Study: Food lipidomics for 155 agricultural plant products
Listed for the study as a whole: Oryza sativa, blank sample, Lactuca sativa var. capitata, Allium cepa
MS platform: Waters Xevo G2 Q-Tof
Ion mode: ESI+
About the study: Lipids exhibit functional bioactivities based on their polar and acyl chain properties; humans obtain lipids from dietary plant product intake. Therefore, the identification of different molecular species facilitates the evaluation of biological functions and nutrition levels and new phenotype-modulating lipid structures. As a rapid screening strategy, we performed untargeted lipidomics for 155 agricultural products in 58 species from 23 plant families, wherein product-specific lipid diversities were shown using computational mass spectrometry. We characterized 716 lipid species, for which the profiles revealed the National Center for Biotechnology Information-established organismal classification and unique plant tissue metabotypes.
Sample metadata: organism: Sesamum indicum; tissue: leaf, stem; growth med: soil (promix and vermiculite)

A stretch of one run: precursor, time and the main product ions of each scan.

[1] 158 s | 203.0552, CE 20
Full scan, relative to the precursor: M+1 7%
mz,I(rel)
154.6502,1.000
164.0936,0.852

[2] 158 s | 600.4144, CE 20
mz,I(rel)
221.1555,1.000
209.1317,0.792
165.0899,0.734
145.1035,0.617
185.1290,0.602
269.1814,0.543
167.1103,0.528
133.1007,0.509
171.1179,0.491
260.1699,0.476
600.4072,0.438
119.0883,0.435
147.0837,0.431
144.0931,0.408
158.1016,0.401
159.1136,0.401
107.0882,0.390
234.1604,0.387
153.0893,0.383
183.1150,0.383
145.0936,0.370
233.1505,0.368
221.1410,0.364
147.1131,0.357
299.1816,0.353
163.1160,0.349
181.1015,0.323
239.1877,0.323

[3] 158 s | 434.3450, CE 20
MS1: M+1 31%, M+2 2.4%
mz,I(rel)
339.2908,1.000
339.2708,0.369
265.2479,0.177
247.2367,0.154
340.2991,0.151
121.1077,0.139
111.1205,0.138
135.1137,0.136
340.2812,0.099
341.2866,0.086
248.2427,0.076
283.2720,0.067
125.0992,0.065
283.2563,0.060
163.1487,0.057
284.2687,0.051
135.1232,0.045
137.0969,0.045
111.0783,0.038
155.1443,0.036
183.9105,0.036
145.1020,0.034
149.1362,0.034
109.1093,0.033
343.3782,0.032
125.1310,0.031
121.0981,0.031
196.1765,0.030

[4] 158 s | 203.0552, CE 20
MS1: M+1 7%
mz,I(rel)
160.0880,1.000
120.0780,0.692

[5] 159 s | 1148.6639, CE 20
mz,I(rel)
356.1635,1.000
820.3917,0.717
374.1682,0.655
469.2475,0.652
588.3094,0.642
657.3171,0.373
1072.1852,0.345
357.1675,0.320
487.2680,0.299
487.2446,0.293
469.2318,0.260
1071.6832,0.243
470.2538,0.241
965.6085,0.225
899.5771,0.219
1016.1373,0.213
639.3098,0.206
1071.6238,0.200
821.4059,0.198
1072.6886,0.195
966.1179,0.160
802.3796,0.159
570.2985,0.157
1143.3254,0.151
1015.6598,0.144
822.1833,0.142
658.3340,0.141
1142.9933,0.136

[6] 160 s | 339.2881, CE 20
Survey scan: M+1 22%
mz,I(rel)
339.2832,1.000
283.2276,0.913
109.1081,0.898
282.2173,0.898
169.0944,0.609
190.1690,0.435
300.1658,0.435
265.2518,0.420
149.1349,0.348
283.2680,0.348
282.2337,0.333
169.1263,0.319
134.1004,0.304
163.1525,0.304
134.0914,0.290
136.0752,0.290

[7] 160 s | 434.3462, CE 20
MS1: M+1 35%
mz,I(rel)
339.2931,1.000
339.2662,0.373
340.2906,0.282
121.1064,0.261
332.8955,0.187
283.2754,0.102
109.1055,0.090
284.2632,0.081
284.2491,0.062
266.2574,0.048
107.0908,0.046
267.2718,0.046
283.2455,0.044
135.1214,0.042
157.1323,0.042

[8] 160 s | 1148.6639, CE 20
mz,I(rel)
469.2559,1.000
487.2564,0.695
820.3917,0.603
374.1735,0.549
356.1685,0.548
657.3156,0.531
356.1518,0.523
588.3019,0.519
1016.1298,0.432
1015.1307,0.377
438.1699,0.341
1071.6837,0.316
273.1240,0.308
357.1631,0.284
639.3227,0.263
588.3240,0.263
316.1788,0.256
930.5880,0.255
1143.6909,0.244
834.5521,0.238
1128.7220,0.234
570.3032,0.224
1072.1803,0.221
470.2551,0.220
1016.6421,0.195
820.4198,0.188
1143.3265,0.174
821.3696,0.172

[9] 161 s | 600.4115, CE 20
mz,I(rel)
221.1514,1.000
159.1163,0.599
133.1029,0.530
145.1015,0.490
195.1148,0.383
171.1157,0.376
119.0829,0.360
157.1025,0.358
121.1030,0.316
183.1155,0.281
181.1171,0.279
247.1379,0.278
135.1154,0.266
107.0887,0.259
203.1407,0.249
151.0794,0.243
197.1316,0.239
144.0929,0.236
169.1037,0.233
284.2047,0.222
165.0937,0.218
233.1552,0.204
131.0859,0.201
155.1108,0.175
175.1106,0.169
105.0705,0.166
170.1104,0.154
182.1076,0.147

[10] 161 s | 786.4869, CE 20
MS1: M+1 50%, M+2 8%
mz,I(rel)
277.1789,1.000
613.4405,0.367
645.4819,0.282
786.4890,0.202
184.0711,0.186
613.4752,0.098
231.1683,0.097
137.0579,0.096
645.4470,0.087
754.4579,0.072
646.4758,0.067
163.1217,0.061
159.1185,0.059
647.4828,0.056
599.4210,0.054
614.4542,0.048
506.1533,0.047
571.4487,0.047
243.1560,0.042
205.2041,0.038
179.1067,0.035
320.2283,0.033
123.1206,0.032
176.1153,0.032
232.1795,0.032
278.1771,0.032
265.0305,0.030
295.2014,0.030

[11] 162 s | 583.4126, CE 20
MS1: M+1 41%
mz,I(rel)
221.1500,1.000
241.1813,0.929
491.3571,0.723
119.0844,0.541
119.0756,0.515
121.0999,0.429
478.3387,0.359
107.0904,0.315
135.1123,0.290
403.7543,0.288
165.0919,0.280
412.2798,0.269
179.0868,0.256
169.1045,0.247
211.1404,0.247
199.1451,0.244
235.1515,0.244
133.0993,0.231
504.3753,0.231
201.1673,0.220
210.1407,0.220
213.1643,0.220
423.2920,0.220
159.1169,0.215
157.0945,0.194
289.1978,0.193
492.3629,0.185
281.1787,0.179

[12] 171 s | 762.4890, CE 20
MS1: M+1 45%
mz,I(rel)
277.1798,1.000
621.4866,0.878
277.1685,0.779
589.4522,0.709
589.4211,0.625
590.4390,0.508
194.1229,0.376
621.4493,0.340
278.1851,0.329
762.4907,0.258
623.4713,0.172
203.1774,0.170
137.1383,0.118
185.1419,0.113
622.4825,0.111
591.4488,0.109
135.1197,0.102
731.4896,0.102
418.7890,0.098
351.2207,0.097
590.4734,0.076
279.1872,0.070
590.3729,0.070
295.1924,0.068
111.0449,0.066
437.2735,0.061
189.1147,0.054
647.4655,0.054

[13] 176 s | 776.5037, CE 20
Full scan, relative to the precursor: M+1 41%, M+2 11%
mz,I(rel)
277.1805,1.000
589.4451,0.706
635.4872,0.684
776.4946,0.283
636.5033,0.266
278.1867,0.258
589.3979,0.238
590.4379,0.234
636.4756,0.170
249.1836,0.117
320.2079,0.109
231.1862,0.107
590.4613,0.089
730.4891,0.083
137.0603,0.083
591.4633,0.065
175.1063,0.064
730.4529,0.054
203.1786,0.044
231.1734,0.043
167.0879,0.042
591.4304,0.041
638.4778,0.041
137.0743,0.040
731.4586,0.036
282.2769,0.036
221.1949,0.032
637.5192,0.032

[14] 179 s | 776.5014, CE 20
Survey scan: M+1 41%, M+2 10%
mz,I(rel)
277.1773,1.000
589.4456,0.682
635.4750,0.576
776.4978,0.260
590.4343,0.195
137.0595,0.189
636.5073,0.163
249.1769,0.161
712.4530,0.160
636.4814,0.131
231.1719,0.121
590.4680,0.099
278.1818,0.092
637.4886,0.077
221.1941,0.064
731.4750,0.061
613.4761,0.043
121.0992,0.039
730.4500,0.038
250.1849,0.037
320.2129,0.037
163.1400,0.033
161.0984,0.032
713.4905,0.030

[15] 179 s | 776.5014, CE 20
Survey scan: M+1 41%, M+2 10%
mz,I(rel)
277.1825,1.000
635.4905,0.710
590.4490,0.620
589.4331,0.418
636.4820,0.366
589.4686,0.272
776.5109,0.256
111.0442,0.191
636.4429,0.132
731.4727,0.118
730.4744,0.110
277.1602,0.108
203.1793,0.106
739.5984,0.102
331.2611,0.098
162.1387,0.088
636.5187,0.078
184.0740,0.076
612.4833,0.073
635.4498,0.070
117.0560,0.062
175.1173,0.062
336.2776,0.060
612.5110,0.057
161.1333,0.056
409.3291,0.056
333.2473,0.050
259.2044,0.049

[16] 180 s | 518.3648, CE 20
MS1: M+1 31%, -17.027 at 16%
mz,I(rel)
159.0670,1.000
265.2545,0.497
381.2933,0.180
381.3138,0.161
125.1393,0.128
121.1053,0.097
165.1655,0.089
382.2993,0.083
383.3163,0.079
135.1146,0.075
266.2491,0.073
247.2450,0.069
163.1477,0.067
160.1190,0.055
123.1200,0.052
247.2327,0.051
151.1468,0.051
248.2473,0.049
109.1058,0.049
111.1209,0.036
160.0661,0.034
112.1208,0.034

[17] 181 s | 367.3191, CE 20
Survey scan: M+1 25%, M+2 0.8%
mz,I(rel)
137.0952,1.000
145.1045,0.878
109.0974,0.804
139.1152,0.804
153.1345,0.732
337.1621,0.634
110.1018,0.585
143.0985,0.585
111.1130,0.488
224.1252,0.439

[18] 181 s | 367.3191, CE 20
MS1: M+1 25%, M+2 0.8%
mz,I(rel)
117.0725,1.000
316.3020,0.764
135.1152,0.486
101.0636,0.389
149.1232,0.389
122.0983,0.375
129.0524,0.333
319.1869,0.333
149.1387,0.264
181.1540,0.250

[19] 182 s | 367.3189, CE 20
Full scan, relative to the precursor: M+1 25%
mz,I(rel)
101.0596,1.000
107.0908,0.897
238.0856,0.846
151.0796,0.718
164.1403,0.564

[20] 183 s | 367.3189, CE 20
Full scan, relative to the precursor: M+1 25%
mz,I(rel)
165.0885,1.000
107.0816,0.490
129.0535,0.230
119.0882,0.220
177.1698,0.200

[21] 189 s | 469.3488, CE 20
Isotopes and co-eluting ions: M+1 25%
mz,I(rel)
409.3317,1.000
410.3333,0.184
410.3179,0.129
135.1200,0.122
111.1142,0.069
149.1311,0.068
135.1050,0.057
109.0960,0.050
111.1216,0.049
411.3371,0.046
398.0987,0.040
223.1985,0.034

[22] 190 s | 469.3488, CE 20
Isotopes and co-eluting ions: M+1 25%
mz,I(rel)
409.3215,1.000
410.3239,0.208
107.0809,0.109
109.1015,0.101
410.3415,0.088
121.1034,0.061
135.0802,0.058
135.1168,0.043
276.2677,0.043
275.2763,0.042
411.3543,0.034
111.1158,0.030

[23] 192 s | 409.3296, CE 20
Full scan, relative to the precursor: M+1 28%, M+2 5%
mz,I(rel)
135.1150,1.000
121.0954,0.970
111.0484,0.893
123.1122,0.631
121.1053,0.609
129.0556,0.585
110.1056,0.508
367.2708,0.477
121.1133,0.462
404.2852,0.431
311.3020,0.416
295.2298,0.385
367.2390,0.385
205.1478,0.369
211.1467,0.369
322.7512,0.369
107.0752,0.354
231.1640,0.339
149.1385,0.323
218.0991,0.323
275.2601,0.323
378.3558,0.323
121.0798,0.308
184.0679,0.308
136.1086,0.292
253.1960,0.292
164.1867,0.277
171.0668,0.277

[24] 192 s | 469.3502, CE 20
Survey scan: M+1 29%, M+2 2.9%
mz,I(rel)
409.3287,1.000
410.3268,0.210
121.0928,0.091
275.2787,0.071
411.3424,0.062
171.0669,0.050
123.1157,0.049
121.1018,0.043
177.1640,0.040
109.1044,0.038
293.2993,0.037
107.0873,0.034

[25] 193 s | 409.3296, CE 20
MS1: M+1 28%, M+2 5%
mz,I(rel)
121.1023,1.000
131.0701,1.000
275.2667,0.728
111.1206,0.704
125.0589,0.522
111.0795,0.489
276.2816,0.457
108.0904,0.391
109.0992,0.359
311.2819,0.337
151.1484,0.304
184.0793,0.304
107.0878,0.293
151.1089,0.293
179.1425,0.283
151.0779,0.272
171.0690,0.250
193.2009,0.250
331.2514,0.250
203.1432,0.239
294.2534,0.239
163.1451,0.217
254.1807,0.217
124.9982,0.207
156.1426,0.207
196.1452,0.207
312.2934,0.207
135.1082,0.196

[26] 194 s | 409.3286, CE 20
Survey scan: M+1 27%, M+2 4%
mz,I(rel)
184.0670,1.000
184.0735,0.375
181.1170,0.138
126.0626,0.125
236.1960,0.101
137.0630,0.088
186.0805,0.088
111.0082,0.084
129.0533,0.081
135.0756,0.081
133.1024,0.078
137.1305,0.078
111.0765,0.071
163.1068,0.071
339.2780,0.071
277.1809,0.067
111.0492,0.064
162.1323,0.064
235.2486,0.064
275.2490,0.064
339.2290,0.064
125.0570,0.061
184.1009,0.061
185.0908,0.061
263.1928,0.061
272.7249,0.061

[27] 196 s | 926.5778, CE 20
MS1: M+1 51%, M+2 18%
mz,I(rel)
585.4490,1.000
307.2222,0.948
586.4551,0.808
335.2534,0.644
307.2375,0.540
569.4465,0.511
175.1432,0.381
261.2126,0.354
337.2691,0.347
585.4269,0.341
567.4404,0.261
308.2274,0.254
585.4856,0.239
309.2323,0.230
336.2631,0.226
586.4281,0.201
567.4120,0.188
587.4539,0.172
475.3227,0.138
163.0589,0.131
308.2166,0.131
109.1030,0.128
477.3575,0.125
243.1256,0.120
225.1731,0.111
107.0847,0.102
503.3671,0.101
214.1613,0.099

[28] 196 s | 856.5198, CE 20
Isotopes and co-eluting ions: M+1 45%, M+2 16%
mz,I(rel)
335.2554,1.000
151.1454,0.233
184.0678,0.219
261.2272,0.217
336.2594,0.212
613.4780,0.194
614.4670,0.188
562.2875,0.170
145.0936,0.163
261.2152,0.159
174.1404,0.150
109.1040,0.144
561.2695,0.132
613.5071,0.130
121.1003,0.109
595.4553,0.104
259.2122,0.094
856.5151,0.080
161.1399,0.077
336.2789,0.075
337.2676,0.073
123.1208,0.071
253.1814,0.069
317.2439,0.068
595.4919,0.067
839.5128,0.067
162.1379,0.065
133.0631,0.061

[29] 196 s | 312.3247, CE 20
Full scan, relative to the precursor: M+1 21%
mz,I(rel)
100.0788,1.000
116.1016,0.634
130.1219,0.556
147.0734,0.378
310.2784,0.256
191.1040,0.244
144.1363,0.233
102.0928,0.200
160.1481,0.200

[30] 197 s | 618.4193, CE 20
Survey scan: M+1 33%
mz,I(rel)
437.3600,1.000
203.0505,0.743
203.0613,0.511
321.3139,0.389
303.3027,0.335
438.3672,0.256
481.3642,0.193
482.3586,0.181
322.3032,0.137
135.1127,0.134
149.1377,0.130
121.1023,0.118
204.0537,0.111
481.3400,0.107
111.1144,0.079
304.3176,0.076
482.3422,0.073
109.0967,0.059
438.1927,0.054
149.1311,0.051
125.1277,0.050
322.3259,0.047
195.1422,0.046
215.0665,0.046
138.1360,0.045
117.0574,0.042
164.1561,0.040
136.1212,0.039

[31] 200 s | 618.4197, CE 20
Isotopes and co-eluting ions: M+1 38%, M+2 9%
mz,I(rel)
203.0543,1.000
321.3159,0.984
303.2722,0.707
481.3528,0.682
437.3669,0.547
303.3071,0.391
438.3522,0.199
204.0660,0.160
109.1089,0.148
111.1187,0.141
438.3708,0.115
135.1214,0.102
204.0421,0.098
437.3366,0.090
201.1615,0.079
163.1476,0.077
177.1588,0.077
140.1535,0.071
409.3338,0.071
121.0991,0.070
169.1630,0.070
311.6896,0.070
208.2127,0.049
123.1209,0.045
208.1772,0.045
221.1528,0.045
108.0942,0.043
135.1048,0.043

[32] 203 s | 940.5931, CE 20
mz,I(rel)
599.4639,1.000
321.2378,0.378
600.4651,0.300
335.2671,0.247
581.4603,0.186
335.2506,0.163
629.2240,0.133
336.2507,0.128
259.2003,0.091
122.1005,0.089
323.2592,0.081
582.4494,0.077
322.2469,0.076
163.0569,0.075
910.5475,0.064
556.1818,0.063
145.0499,0.062
289.2621,0.051
337.2729,0.049
600.5030,0.047
582.4749,0.043
133.1022,0.039
325.1072,0.039
105.0713,0.036
507.4452,0.034
631.2296,0.034
245.1932,0.033
601.4602,0.033

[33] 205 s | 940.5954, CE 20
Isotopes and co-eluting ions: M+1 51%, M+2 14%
mz,I(rel)
599.4648,1.000
321.2357,0.497
335.2567,0.447
581.4545,0.350
600.4928,0.228
600.4646,0.216
630.2218,0.206
629.2109,0.175
601.4761,0.158
582.4677,0.129
336.2550,0.099
323.2523,0.092
135.1132,0.085
333.2516,0.083
507.4156,0.082
349.2282,0.078
393.3311,0.077
163.0599,0.075
175.1476,0.074
247.2081,0.073
319.2244,0.072
529.4045,0.071
261.2297,0.066
185.1337,0.066
557.1854,0.062
107.0859,0.061
515.3746,0.060
261.2135,0.060

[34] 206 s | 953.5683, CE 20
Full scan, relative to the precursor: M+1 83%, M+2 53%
mz,I(rel)
629.2218,1.000
675.2628,0.956
630.2280,0.553
953.5575,0.461
556.1988,0.245
676.2850,0.214
676.2574,0.208
631.2314,0.201
677.2586,0.108
557.1809,0.100
557.2036,0.085
631.1968,0.067
677.2880,0.062
598.1753,0.062
558.2110,0.059
335.2577,0.059
556.1569,0.056
556.2373,0.050
601.2368,0.041
569.2172,0.037
558.1830,0.034
557.2332,0.031

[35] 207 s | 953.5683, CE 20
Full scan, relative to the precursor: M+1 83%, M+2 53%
mz,I(rel)
629.2184,1.000
630.2189,0.472
953.5681,0.468
556.1961,0.451
631.2234,0.308
675.2737,0.264
630.2390,0.232
557.2134,0.188
676.2760,0.160
557.1939,0.138
676.2429,0.059
677.2683,0.049
643.2321,0.038
675.2260,0.036
558.1893,0.035
630.1510,0.033

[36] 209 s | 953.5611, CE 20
mz,I(rel)
629.2245,1.000
630.2252,0.630
556.1956,0.537
953.5623,0.351
335.2437,0.335
613.4824,0.312
631.2356,0.305
335.2644,0.257
675.2618,0.216
629.1926,0.186
558.1954,0.174
556.1738,0.166
557.1876,0.142
337.2667,0.135
336.2585,0.122
614.4804,0.120
676.2811,0.078
595.4837,0.070
597.2054,0.070
243.2069,0.069
557.2192,0.061
596.4760,0.055
402.2978,0.053
333.2535,0.052
261.2234,0.049
135.1202,0.048
405.3027,0.039
145.0526,0.033

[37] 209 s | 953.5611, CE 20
mz,I(rel)
335.2570,1.000
613.4788,0.888
614.4818,0.271
595.4656,0.206
336.2611,0.167
261.2206,0.156
337.2719,0.155
629.2321,0.079
333.2399,0.078
163.0607,0.077
259.2057,0.063
243.2102,0.060
630.2266,0.053
556.1893,0.048
173.1316,0.045
187.1503,0.044
121.1018,0.044
149.1321,0.040
629.2064,0.039
595.4974,0.039
241.1913,0.038
123.1179,0.038
133.1005,0.037
109.1010,0.037
596.4942,0.036
262.2231,0.032
557.1937,0.032
596.4580,0.032

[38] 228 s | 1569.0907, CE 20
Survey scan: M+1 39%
mz,I(rel)
613.4797,1.000
792.5582,0.671
614.4838,0.581
793.5637,0.454
335.2567,0.420
794.5626,0.161
595.4689,0.154
336.2580,0.120
596.4736,0.108
615.4855,0.107
337.2721,0.096
333.2408,0.074
261.2189,0.048
259.2071,0.038
338.2712,0.030

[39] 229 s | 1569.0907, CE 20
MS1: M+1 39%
mz,I(rel)
613.4805,1.000
792.5594,0.725
614.4834,0.602
335.2574,0.482
793.5615,0.463
794.5637,0.171
595.4708,0.151
336.2623,0.135
337.2733,0.097
596.4748,0.082
615.4684,0.081
333.2425,0.066
615.5001,0.053
261.2133,0.031

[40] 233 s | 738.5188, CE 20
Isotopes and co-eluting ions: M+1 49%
mz,I(rel)
549.4870,1.000
550.4908,0.359
597.4857,0.210
551.4963,0.084
598.4929,0.075
239.2457,0.035

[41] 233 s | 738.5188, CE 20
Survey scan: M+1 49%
mz,I(rel)
549.4865,1.000
550.4889,0.385
597.4852,0.121
598.4734,0.087
551.4931,0.084
598.4988,0.045

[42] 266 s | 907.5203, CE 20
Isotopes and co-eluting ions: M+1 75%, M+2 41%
mz,I(rel)
569.2031,1.000
629.2217,0.734
570.2031,0.502
630.2250,0.430
597.1962,0.320
907.5172,0.248
571.2027,0.231
598.1968,0.148
628.2148,0.142
631.2238,0.137
541.2065,0.086
542.2088,0.065
599.2037,0.062
601.2217,0.037

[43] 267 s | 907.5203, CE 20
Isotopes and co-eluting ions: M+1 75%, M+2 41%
mz,I(rel)
569.2001,1.000
629.2211,0.752
570.2044,0.499
630.2239,0.421
597.1970,0.305
907.5172,0.277
571.2019,0.242
628.2124,0.184
631.2239,0.175
598.1981,0.164
541.2045,0.104
599.1949,0.074
601.2270,0.070
542.2078,0.055

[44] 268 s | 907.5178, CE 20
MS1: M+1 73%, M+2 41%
mz,I(rel)
569.2014,1.000
629.2213,0.792
570.2043,0.544
630.2224,0.441
597.1959,0.308
907.5176,0.264
571.2029,0.236
628.2150,0.205
631.2233,0.193
598.1998,0.165
541.2079,0.092
599.2001,0.086
601.2267,0.060
542.2070,0.057
572.2042,0.032

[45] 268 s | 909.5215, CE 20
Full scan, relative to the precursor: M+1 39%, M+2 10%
mz,I(rel)
570.2034,1.000
630.2243,0.862
569.2028,0.854
629.2211,0.769
571.2042,0.586
631.2233,0.449
598.1979,0.350
597.1957,0.257
909.5248,0.227
572.2045,0.183
599.1996,0.175
628.2156,0.141
632.2249,0.133
907.5211,0.105
541.2068,0.085
542.2128,0.083
602.2338,0.070
601.2343,0.067
600.2020,0.066
543.2132,0.045
848.5075,0.030

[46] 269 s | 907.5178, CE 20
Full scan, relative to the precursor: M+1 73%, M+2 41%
mz,I(rel)
569.2023,1.000
629.2220,0.781
570.2050,0.506
630.2238,0.436
597.1973,0.304
907.5181,0.282
571.2045,0.246
628.2123,0.227
631.2225,0.186
598.2007,0.165
541.2067,0.082
599.1991,0.064
542.2115,0.059
601.2268,0.059

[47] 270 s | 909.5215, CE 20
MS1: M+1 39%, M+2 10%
mz,I(rel)
570.2043,1.000
569.2017,0.890
630.2237,0.825
629.2206,0.771
571.2044,0.593
631.2222,0.447
909.5216,0.356
598.1976,0.345
597.1967,0.284
599.2001,0.193
572.2039,0.187
907.5190,0.147
632.2233,0.141
628.2179,0.133
541.2088,0.110
542.2108,0.109
602.2326,0.079
600.2082,0.060
543.2070,0.056
601.2281,0.053
848.5050,0.034
496.1670,0.032

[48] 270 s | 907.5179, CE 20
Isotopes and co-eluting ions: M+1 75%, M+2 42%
mz,I(rel)
569.2010,1.000
629.2212,0.839
570.2032,0.501
630.2231,0.443
597.1963,0.322
907.5178,0.267
628.2137,0.236
571.2032,0.233
631.2230,0.194
598.1954,0.193
541.2086,0.108
599.2004,0.076
601.2273,0.053
542.2100,0.047
572.2034,0.038

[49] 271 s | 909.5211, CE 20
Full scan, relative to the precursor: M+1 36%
mz,I(rel)
570.2054,1.000
569.2015,0.921
630.2259,0.795
629.2198,0.692
571.2042,0.612
631.2243,0.485
598.1966,0.324
597.1985,0.245
909.5279,0.219
599.1999,0.163
572.2070,0.141
632.2283,0.137
628.2181,0.108
542.2112,0.089
541.2101,0.085
907.5157,0.085
543.2095,0.051
600.1977,0.050
602.2261,0.049
601.2350,0.040

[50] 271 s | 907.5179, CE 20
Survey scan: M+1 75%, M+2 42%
mz,I(rel)
569.2020,1.000
629.2204,0.901
570.2039,0.522
630.2245,0.465
597.1953,0.310
907.5176,0.291
571.2019,0.242
628.2120,0.232
631.2215,0.173
598.2009,0.170
541.2094,0.088
599.1895,0.072
601.2273,0.067
627.2101,0.041
572.2049,0.032
596.1757,0.031

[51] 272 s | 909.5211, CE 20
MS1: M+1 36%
mz,I(rel)
570.2060,1.000
630.2240,0.914
569.2021,0.795
629.2195,0.720
571.2024,0.579
631.2245,0.398
598.1991,0.302
909.5190,0.294
597.1973,0.216
599.1944,0.200
572.2057,0.138
632.2305,0.106
628.2136,0.097
542.2062,0.095
541.2107,0.078
907.5251,0.078
543.2080,0.059
600.2126,0.058
572.1839,0.053
601.2299,0.046
599.1670,0.044
468.1684,0.042
848.4987,0.042
602.2388,0.033
442.2010,0.030
